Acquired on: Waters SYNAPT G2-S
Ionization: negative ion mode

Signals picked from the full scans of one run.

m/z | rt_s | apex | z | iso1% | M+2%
595.283 | 518 | 3.5e2 | - | - | -
547.017 | 519 | 2.6e2 | - | - | -
478.290 | 523 | 3.8e3 | - | - | -
956.441 | 523 | 4.0e2 | - | - | -
365.194 | 524 | 3.7e2 | - | - | -
250.144 | 526 | 2.7e3 | - | - | -
450.357 | 526 | 7.3e2 | - | - | -
271.227 | 526 | 5.0e2 | - | - | -
777.355 | 526 | 3.1e2 | - | - | -
395.150 | 527 | 3.0e3 | 1 | 25 | -
363.213 | 527 | 3.2e2 | - | - | -
295.227 | 529 | 3.6e3 | 1 | 26 | -
777.364 | 529 | 4.1e2 | - | - | -
269.212 | 529 | 3.6e2 | - | - | -
349.109 | 530 | 3.0e3 | - | - | -
373.199 | 530 | 2.1e3 | - | - | -
791.384 | 530 | 8.8e2 | - | - | -
345.169 | 531 | 1.9e3 | 1 | 15 | -
955.444 | 531 | 9.0e2 | 1 | 68 | -
794.396 | 531 | 7.2e2 | - | - | -
330.172 | 531 | 3.6e2 | - | - | -
335.175 | 531 | 2.5e2 | - | - | -
580.357 | 532 | 3.9e3 | - | - | -
462.296 | 532 | 9.8e2 | - | - | -
371.126 | 532 | 4.7e2 | - | - | -
533.229 | 533 | 3.2e2 | - | - | -
415.268 | 533 | 2.6e2 | - | - | -
552.362 | 534 | 4.2e3 | - | - | -
334.172 | 534 | 1.9e3 | - | - | -
492.343 | 534 | 1.6e3 | - | - | -
571.283 | 534 | 8.8e2 | - | - | -
264.159 | 534 | 3.5e2 | - | - | -
415.247 | 535 | 3.1e3 | - | - | -
500.221 | 535 | 6.6e2 | 1 | 36 | -
399.182 | 536 | 9.7e2 | - | - | -
367.245 | 536 | 4.5e2 | - | - | -
249.149 | 537 | 9.2e2 | - | - | -
269.211 | 537 | 4.8e2 | - | - | -
703.340 | 537 | 4.6e2 | 1 | 44 | -
529.060 | 537 | 3.9e2 | - | - | -
433.233 | 538 | 9.6e2 | - | - | -
415.172 | 538 | 6.1e2 | - | - | -
387.216 | 538 | 4.4e2 | - | - | -
628.379 | 538 | 3.4e2 | - | - | -
717.355 | 540 | 1.2e3 | 1 | 39 | -
500.725 | 540 | 4.1e2 | - | - | -
957.449 | 540 | 3.1e2 | - | - | -
432.161 | 540 | 2.6e2 | - | - | -
610.367 | 541 | 4.1e3 | 1 | 27 | 8
550.347 | 541 | 7.1e2 | - | - | -
289.142 | 541 | 2.6e2 | - | - | -
325.110 | 542 | 1.3e3 | 1 | 28 | -
313.110 | 543 | 1.4e3 | - | - | -
298.246 | 543 | 3.3e2 | - | - | -
371.185 | 544 | 3.5e3 | - | - | -
429.261 | 547 | 1.7e3 | - | - | -
297.242 | 547 | 1.6e3 | - | - | -
359.185 | 547 | 6.2e2 | 1 | 26 | -
636.383 | 547 | 4.7e2 | - | - | -
309.144 | 547 | 3.6e2 | - | - | -
337.037 | 547 | 2.5e2 | - | - | -
351.125 | 548 | 4.5e3 | - | - | -
397.166 | 548 | 1.1e3 | 1 | 41 | -
313.110 | 549 | 2.3e3 | - | - | -
793.382 | 549 | 6.0e2 | - | - | -
791.383 | 551 | 5.3e2 | - | - | -
955.458 | 551 | 2.6e2 | - | - | -
271.227 | 552 | 5.7e2 | - | - | -
171.947 | 552 | 3.2e2 | - | - | -
731.370 | 553 | 3.1e2 | - | - | -
446.176 | 553 | 2.6e2 | - | - | -
508.337 | 554 | 3.0e3 | - | - | -
745.385 | 554 | 1.7e3 | 1 | 36 | 9
429.283 | 554 | 4.2e2 | - | - | -
385.118 | 554 | 3.9e2 | - | - | -
283.264 | 554 | 3.4e2 | - | - | -
459.112 | 554 | 3.2e2 | - | - | -
385.199 | 555 | 1.4e3 | - | - | -
369.142 | 555 | 1.3e3 | - | - | -
375.146 | 556 | 1.5e3 | - | - | -
429.188 | 556 | 8.8e2 | 1 | 34 | -
363.207 | 556 | 5.4e2 | - | - | -
339.125 | 558 | 2.4e3 | 1 | 26 | -
437.325 | 558 | 3.1e2 | - | - | -
413.230 | 559 | 6.4e2 | - | - | -
370.146 | 559 | 3.5e2 | - | - | -
186.929 | 559 | 3.4e2 | - | - | -
837.578 | 559 | 2.7e2 | - | - | -
165.979 | 559 | 2.6e2 | - | - | -
431.278 | 560 | 1.5e3 | - | - | -
595.283 | 560 | 5.6e2 | - | - | -
377.197 | 562 | 4.1e2 | - | - | -
473.177 | 562 | 2.9e2 | - | - | -
597.298 | 562 | 2.8e2 | - | - | -
369.174 | 562 | 2.8e2 | - | - | -
429.158 | 563 | 2.2e3 | - | - | -
299.259 | 563 | 9.9e2 | - | - | -
385.188 | 563 | 3.4e2 | - | - | -
271.227 | 564 | 4.6e3 | - | - | -
529.065 | 564 | 4.9e2 | - | - | -
429.262 | 565 | 3.3e3 | 1 | 38 | -
227.202 | 565 | 1.1e3 | - | - | -
355.120 | 565 | 6.4e2 | - | - | -
495.311 | 565 | 2.7e2 | - | - | -
325.131 | 566 | 2.0e3 | - | - | -
427.178 | 566 | 1.5e3 | - | - | -
265.107 | 566 | 6.6e2 | - | - | -
172.098 | 566 | 2.7e2 | - | - | -
435.203 | 566 | 2.5e2 | - | - | -
383.187 | 567 | 2.1e3 | 1 | 36 | -
381.173 | 567 | 5.6e2 | - | - | -
554.376 | 567 | 3.6e2 | - | - | -
321.039 | 567 | 3.5e2 | - | - | -
498.927 | 567 | 3.5e2 | - | - | -
325.184 | 567 | 3.4e2 | - | - | -
285.243 | 567 | 2.8e2 | - | - | -
299.095 | 567 | 2.6e2 | - | - | -
158.082 | 568 | 3.1e2 | - | - | -
351.147 | 569 | 2.3e3 | - | - | -
381.136 | 569 | 1.1e3 | - | - | -
297.242 | 569 | 6.5e2 | - | - | -
419.202 | 569 | 5.0e2 | - | - | -
377.270 | 569 | 4.5e2 | - | - | -
209.079 | 569 | 3.6e2 | - | - | -
451.198 | 570 | 2.0e3 | 1 | 28 | -
178.051 | 570 | 5.2e2 | - | - | -
248.960 | 570 | 4.2e2 | - | - | -
473.182 | 570 | 4.0e2 | 1 | 23 | -
449.322 | 570 | 3.8e2 | - | - | -
793.403 | 570 | 2.9e2 | - | - | -
213.016 | 570 | 2.5e2 | - | - | -
399.252 | 571 | 3.4e3 | - | - | -
350.005 | 571 | 3.0e2 | - | - | -
382.174 | 571 | 2.9e2 | - | - | -
321.207 | 573 | 5.3e2 | - | - | -
379.266 | 573 | 3.5e2 | - | - | -
409.236 | 573 | 2.7e2 | - | - | -
864.609 | 574 | 3.9e2 | - | - | -
778.512 | 574 | 3.5e2 | - | - | -
572.288 | 574 | 2.6e2 | - | - | -
347.219 | 575 | 2.9e3 | - | - | -
551.242 | 575 | 7.7e2 | - | - | -
136.892 | 575 | 3.5e2 | - | - | -
333.171 | 575 | 2.8e2 | - | - | -
339.200 | 575 | 2.8e2 | - | - | -
407.151 | 576 | 1.9e3 | 1 | 29 | -
552.246 | 576 | 5.8e2 | - | - | -
437.220 | 576 | 4.8e2 | - | - | -
491.357 | 576 | 2.8e2 | - | - | -
365.232 | 577 | 1.4e3 | 1 | 31 | -
367.263 | 577 | 7.2e2 | - | - | -
333.007 | 578 | 6.4e2 | - | - | -
397.168 | 578 | 4.8e2 | - | - | -
271.062 | 578 | 3.4e2 | - | - | -
153.019 | 579 | 5.1e2 | - | - | -
117.928 | 579 | 5.1e2 | - | - | -
779.515 | 580 | 3.0e2 | - | - | -
413.268 | 581 | 1.6e3 | 1 | 35 | -
339.147 | 581 | 1.6e3 | - | - | -
194.906 | 581 | 7.4e2 | - | - | -
369.137 | 581 | 5.2e2 | - | - | -
432.196 | 581 | 2.7e2 | - | - | -
596.288 | 581 | 2.6e2 | - | - | -
369.172 | 582 | 1.0e3 | 1 | 40 | -
457.314 | 582 | 8.9e2 | - | - | -
585.361 | 582 | 3.7e2 | - | - | -
344.152 | 582 | 2.5e2 | - | - | -
299.258 | 585 | 7.0e2 | - | - | -
365.161 | 585 | 3.7e2 | - | - | -
279.123 | 585 | 3.5e2 | - | - | -
551.045 | 586 | 3.1e2 | - | - | -
383.187 | 587 | 3.4e3 | 1 | 37 | 9
285.115 | 587 | 7.4e2 | - | - | -
557.003 | 588 | 5.2e2 | 1 | 32 | -
327.126 | 589 | 1.1e3 | - | - | -
435.203 | 589 | 4.3e2 | - | - | -
257.048 | 589 | 2.9e2 | - | - | -
269.044 | 589 | 2.8e2 | - | - | -
431.190 | 590 | 1.1e3 | 1 | 35 | 49
381.193 | 591 | 3.3e2 | - | - | -
368.159 | 592 | 3.1e2 | - | - | -
485.347 | 593 | 4.3e2 | - | - | -
778.506 | 595 | 4.0e2 | - | - | -
337.038 | 595 | 2.6e2 | - | - | -
377.271 | 596 | 3.6e2 | - | - | -
353.162 | 597 | 3.7e3 | 1 | 18 | -
437.218 | 597 | 5.3e2 | - | - | -
256.845 | 597 | 4.5e2 | - | - | -
218.986 | 597 | 2.8e2 | - | - | -
255.233 | 598 | 3.7e3 | - | - | -
383.150 | 598 | 1.5e3 | - | - | -
299.258 | 598 | 6.6e2 | - | - | -
864.600 | 598 | 5.4e2 | 1 | 45 | -
263.059 | 598 | 4.9e2 | - | - | -
491.354 | 598 | 3.6e2 | - | - | -
311.166 | 598 | 2.5e2 | - | - | -
116.928 | 599 | 4.6e3 | - | - | -
283.109 | 599 | 4.5e2 | - | - | -
361.199 | 599 | 4.3e2 | - | - | -
433.232 | 599 | 3.4e2 | - | - | -
409.165 | 600 | 1.3e3 | - | - | -
785.327 | 600 | 1.2e3 | - | - | -
349.234 | 600 | 1.0e3 | - | - | -
136.892 | 600 | 7.6e2 | - | - | -
410.169 | 600 | 6.9e2 | - | - | -
118.925 | 600 | 4.9e2 | - | - | -
499.360 | 600 | 4.2e2 | - | - | -
379.177 | 601 | 3.5e3 | 1 | 26 | -
134.895 | 601 | 1.7e3 | - | - | -
117.929 | 601 | 6.0e2 | - | - | -
541.024 | 601 | 4.1e2 | - | - | -
721.337 | 601 | 3.2e2 | - | - | -
722.330 | 601 | 2.6e2 | - | - | -
199.850 | 602 | 5.9e2 | - | - | -
248.972 | 602 | 2.5e2 | - | - | -
407.187 | 604 | 1.3e3 | - | - | -
353.141 | 604 | 1.2e3 | - | - | -
529.062 | 604 | 6.3e2 | - | - | -
367.156 | 606 | 4.3e2 | - | - | -
222.840 | 606 | 3.6e2 | - | - | -
541.030 | 606 | 2.7e2 | 1 | 44 | -
198.864 | 606 | 2.6e2 | - | - | -
216.853 | 607 | 1.5e3 | - | - | -
201.859 | 607 | 4.8e2 | - | - | -
251.132 | 607 | 3.0e2 | - | - | -
339.200 | 607 | 2.8e2 | - | - | -
217.853 | 608 | 4.4e2 | - | - | -
385.161 | 608 | 3.5e2 | - | - | -
433.183 | 608 | 3.5e2 | - | - | -
114.934 | 608 | 2.8e2 | - | - | -
657.333 | 609 | 7.6e2 | 1 | 41 | -
407.187 | 610 | 1.4e3 | - | - | -
367.179 | 610 | 4.4e2 | - | - | -
218.997 | 610 | 3.1e2 | - | - | -
557.007 | 610 | 3.0e2 | - | - | -
100.933 | 611 | 1.1e3 | - | - | -
184.098 | 611 | 2.6e2 | - | - | -
402.150 | 612 | 3.1e2 | - | - | -
309.100 | 613 | 9.0e2 | 1 | 18 | -
238.835 | 614 | 5.8e2 | - | - | -
357.163 | 614 | 3.4e2 | - | - | -
172.098 | 614 | 2.7e2 | - | - | -
200.858 | 615 | 1.6e3 | - | - | -
595.284 | 615 | 4.2e2 | - | - | -
233.973 | 615 | 2.7e2 | - | - | -
199.852 | 617 | 3.4e2 | - | - | -
415.223 | 617 | 2.7e2 | - | - | -
244.975 | 618 | 3.5e2 | - | - | -
669.450 | 619 | 4.2e2 | - | - | -
395.186 | 620 | 5.0e2 | 1 | 28 | -
437.217 | 620 | 4.1e2 | - | - | -
146.965 | 620 | 2.8e2 | - | - | -
321.208 | 620 | 2.6e2 | - | - | -
864.595 | 622 | 4.5e2 | - | - | -
777.552 | 622 | 3.6e2 | - | - | -
320.934 | 622 | 2.6e2 | - | - | -
144.923 | 623 | 9.9e2 | - | - | -
433.186 | 623 | 4.2e2 | - | - | -
248.959 | 623 | 3.3e2 | - | - | -
863.589 | 625 | 3.9e2 | - | - | -
218.991 | 628 | 3.4e2 | - | - | -
399.175 | 628 | 3.3e2 | - | - | -
331.189 | 630 | 4.4e3 | 1 | 21 | -
836.571 | 630 | 3.5e3 | 1 | 52 | 13
449.034 | 630 | 2.8e2 | - | - | -
920.533 | 631 | 3.6e2 | - | - | -
421.037 | 631 | 2.6e2 | - | - | -
862.587 | 632 | 7.1e2 | - | - | -
333.133 | 633 | 1.5e3 | - | - | -
365.071 | 633 | 8.6e2 | 1 | 39 | -
433.056 | 633 | 4.7e2 | - | - | -
904.557 | 633 | 4.4e2 | 1 | 42 | -
128.928 | 633 | 3.8e2 | - | - | -
350.122 | 633 | 3.5e2 | - | - | -
433.233 | 633 | 3.3e2 | - | - | -
325.110 | 633 | 2.7e2 | - | - | -
553.281 | 633 | 2.5e2 | - | - | -
369.299 | 634 | 4.7e2 | - | - | -
405.064 | 634 | 4.0e2 | - | - | -
349.109 | 634 | 3.1e2 | - | - | -
283.136 | 634 | 3.0e2 | - | - | -
381.192 | 637 | 2.8e3 | - | - | -
283.262 | 637 | 1.7e3 | - | - | -
409.308 | 637 | 1.7e3 | 1 | 38 | -
411.180 | 637 | 1.1e3 | 1 | 15 | -
777.556 | 637 | 2.7e2 | - | - | -
409.202 | 639 | 2.0e3 | 1 | 30 | -
467.280 | 640 | 1.2e3 | 1 | 26 | 17
667.509 | 640 | 4.6e2 | - | - | -
307.157 | 641 | 3.1e2 | - | - | -
327.125 | 642 | 6.4e2 | - | - | -
409.231 | 642 | 3.0e2 | - | - | -
483.267 | 643 | 5.0e2 | 1 | 28 | -
776.549 | 644 | 4.3e2 | - | - | -
217.854 | 644 | 2.6e2 | - | - | -
415.224 | 645 | 3.5e2 | - | - | -
354.142 | 646 | 3.6e2 | - | - | -
382.174 | 646 | 2.7e2 | - | - | -
249.152 | 647 | 2.6e2 | - | - | -
306.919 | 648 | 3.1e2 | - | - | -
483.272 | 650 | 4.0e2 | - | - | -
377.158 | 651 | 8.3e2 | 1 | 20 | -
409.096 | 651 | 2.9e2 | - | - | -
279.162 | 652 | 4.1e3 | 1 | 19 | 5
200.498 | 652 | 4.6e2 | - | - | -
319.156 | 653 | 3.6e2 | - | - | -
309.151 | 653 | 3.2e2 | - | - | -
397.202 | 653 | 2.9e2 | - | - | -
337.036 | 655 | 4.0e2 | - | - | -
347.150 | 655 | 2.8e2 | - | - | -
365.138 | 657 | 3.9e2 | - | - | -
333.007 | 657 | 2.6e2 | - | - | -
299.148 | 658 | 5.1e2 | - | - | -
213.977 | 659 | 2.5e2 | - | - | -
421.184 | 661 | 4.7e2 | - | - | -
400.998 | 661 | 4.2e2 | - | - | -
422.980 | 662 | 5.3e2 | - | - | -
453.121 | 662 | 3.1e2 | - | - | -
397.201 | 663 | 4.2e2 | - | - | -
320.031 | 663 | 3.1e2 | - | - | -
321.172 | 664 | 1.2e3 | 1 | 26 | 20
200.995 | 667 | 3.4e2 | - | - | -
149.994 | 667 | 3.0e2 | - | - | -
489.210 | 669 | 1.0e3 | 1 | 22 | -
521.145 | 669 | 4.7e2 | - | - | -
465.208 | 669 | 3.0e2 | - | - | -
323.188 | 672 | 1.4e3 | 1 | 24 | -
393.102 | 673 | 3.6e2 | - | - | -
361.164 | 674 | 1.8e3 | - | - | -
441.249 | 675 | 2.5e3 | 1 | 26 | -
351.137 | 675 | 2.8e2 | - | - | -
296.177 | 676 | 3.6e2 | - | - | -
395.129 | 676 | 3.5e2 | - | - | -
180.973 | 676 | 3.0e2 | - | - | -
117.929 | 676 | 2.8e2 | - | - | -
485.276 | 677 | 1.6e3 | 1 | 26 | -
362.167 | 677 | 2.8e2 | - | - | -
571.279 | 677 | 2.5e2 | - | - | -
573.328 | 678 | 4.3e2 | - | - | -
136.892 | 679 | 4.2e2 | - | - | -
411.091 | 679 | 2.8e2 | - | - | -
379.154 | 680 | 1.4e3 | 1 | 30 | -
529.300 | 680 | 8.4e2 | 1 | 16 | -
183.012 | 681 | 5.1e2 | - | - | -
153.019 | 681 | 2.6e2 | - | - | -
497.254 | 683 | 6.0e2 | - | - | -
367.213 | 685 | 1.0e3 | 1 | 25 | -
200.497 | 685 | 4.9e2 | - | - | -
369.171 | 687 | 2.9e2 | - | - | -
209.079 | 688 | 2.8e2 | - | - | -
236.961 | 688 | 2.6e2 | - | - | -
411.219 | 690 | 1.9e3 | - | - | -
327.127 | 690 | 4.9e2 | - | - | -
323.164 | 690 | 2.5e2 | - | - | -
296.947 | 691 | 3.6e2 | - | - | -
481.296 | 692 | 4.3e2 | 1 | 25 | -
271.064 | 694 | 3.3e2 | - | - | -
307.194 | 695 | 1.6e3 | - | - | -
411.242 | 695 | 6.3e2 | 1 | 34 | -
405.189 | 695 | 3.2e2 | - | - | -
218.988 | 696 | 2.7e2 | - | - | -
455.266 | 700 | 3.8e2 | - | - | -
695.536 | 700 | 2.6e2 | - | - | -
369.171 | 701 | 3.4e2 | - | - | -
695.544 | 703 | 3.6e2 | 1 | 58 | -
183.010 | 705 | 3.3e2 | - | - | -
529.054 | 706 | 2.6e2 | - | - | -
168.989 | 707 | 3.6e2 | - | - | -
393.170 | 708 | 1.1e3 | 1 | 19 | -
381.229 | 710 | 3.3e3 | 1 | 22 | -
322.046 | 712 | 3.7e2 | - | - | -
306.919 | 712 | 3.6e2 | - | - | -
320.934 | 712 | 3.6e2 | - | - | -
362.235 | 713 | 4.5e2 | - | - | -
183.013 | 716 | 3.2e2 | - | - | -
369.173 | 717 | 4.0e2 | - | - | -
481.292 | 719 | 3.8e2 | - | - | -
439.961 | 719 | 3.4e2 | - | - | -
349.204 | 720 | 6.0e2 | - | - | -
351.220 | 720 | 5.1e2 | - | - | -
357.159 | 720 | 2.8e2 | - | - | -
425.255 | 721 | 1.4e3 | - | - | -
481.298 | 721 | 2.8e2 | - | - | -
354.143 | 722 | 3.6e2 | - | - | -
351.217 | 723 | 4.3e2 | - | - | -
321.209 | 724 | 2.5e3 | 1 | 23 | -
269.043 | 725 | 2.5e2 | - | - | -
193.087 | 727 | 3.5e2 | - | - | -
653.492 | 727 | 2.7e2 | - | - | -
640.619 | 728 | 3.5e2 | - | - | -
117.929 | 728 | 2.9e2 | - | - | -
335.022 | 728 | 2.6e2 | - | - | -
469.277 | 729 | 5.2e2 | 1 | 37 | -
454.948 | 729 | 4.6e2 | - | - | -
279.163 | 730 | 4.3e2 | - | - | -
469.282 | 731 | 7.8e2 | 1 | 23 | -
529.062 | 731 | 3.8e2 | - | - | -
332.920 | 731 | 3.5e2 | - | - | -
836.581 | 732 | 2.6e2 | - | - | -
266.152 | 733 | 4.0e2 | - | - | -
